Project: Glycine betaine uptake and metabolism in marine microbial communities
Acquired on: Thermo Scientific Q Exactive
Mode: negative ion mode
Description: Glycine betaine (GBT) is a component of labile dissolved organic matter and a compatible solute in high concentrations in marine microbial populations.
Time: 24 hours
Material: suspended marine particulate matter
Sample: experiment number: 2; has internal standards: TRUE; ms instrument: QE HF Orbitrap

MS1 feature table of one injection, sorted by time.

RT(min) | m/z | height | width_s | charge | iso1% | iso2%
18.71 | 164.9388 | 1.2e5 | 14 | - | - | -
18.71 | 85.0283 | 9.6e4 | 9 | - | - | -
18.72 | 148.9610 | 3.8e5 | 234 | - | - | -
18.72 | 137.9396 | 1.9e5 | 31 | - | - | -
18.72 | 188.9388 | 1.5e5 | 44 | - | - | -
18.72 | 171.1384 | 1.2e5 | 21 | - | - | -
18.74 | 339.9048 | 1.2e5 | 10 | - | - | -
18.77 | 120.0557 | 4.9e5 | 5 | - | - | -
18.77 | 118.0400 | 4.8e5 | 4 | - | - | -
18.77 | 159.0668 | 4.3e5 | 5 | - | - | -
18.77 | 130.0401 | 4.2e5 | 6 | - | - | -
18.77 | 133.0509 | 3.6e5 | 7 | - | - | -
18.77 | 119.0240 | 1.7e5 | 5 | - | - | -
18.77 | 184.9374 | 1.5e5 | 47 | - | - | -
18.77 | 173.0462 | 1.4e5 | 9 | - | - | -
18.78 | 124.0506 | 4.4e5 | 4 | - | - | -
18.78 | 134.0350 | 4.2e5 | 5 | - | - | -
18.78 | 157.0512 | 4.1e5 | 6 | - | - | -
18.78 | 99.0188 | 4.0e5 | 8 | - | - | -
18.78 | 107.0433 | 3.3e5 | 4 | - | - | -
18.78 | 152.0457 | 2.2e5 | 5 | - | - | -
18.78 | 160.0507 | 2.1e5 | 9 | - | - | -
18.78 | 96.0080 | 1.7e5 | 10 | - | - | -
18.78 | 146.0713 | 1.6e5 | 12 | - | - | -
18.78 | 116.0243 | 1.6e5 | 7 | - | - | -
18.78 | 139.0502 | 1.4e5 | 7 | - | - | -
18.78 | 146.0238 | 1.2e5 | 14 | - | - | -
18.80 | 223.9250 | 1.6e5 | 5 | - | - | -
18.82 | 339.8712 | 1.4e5 | 9 | - | - | -
18.82 | 412.8495 | 1.3e5 | 12 | - | - | -
18.82 | 319.8749 | 1.0e5 | 4 | - | - | -
18.83 | 61.0170 | 3.9e5 | 35 | - | - | -
18.83 | 60.9670 | 2.2e5 | 36 | - | - | -
18.83 | 87.0188 | 1.4e5 | 39 | - | - | -
18.83 | 165.0186 | 1.2e5 | 8 | - | - | -
18.86 | 214.9334 | 2.1e5 | 138 | - | - | -
18.86 | 89.0232 | 1.0e5 | 8 | - | - | -
18.86 | 135.0555 | 9.6e4 | 6 | - | - | -
18.88 | 61.9984 | 1.8e5 | 14 | - | - | -
18.88 | 129.0911 | 1.5e5 | 26 | - | - | -
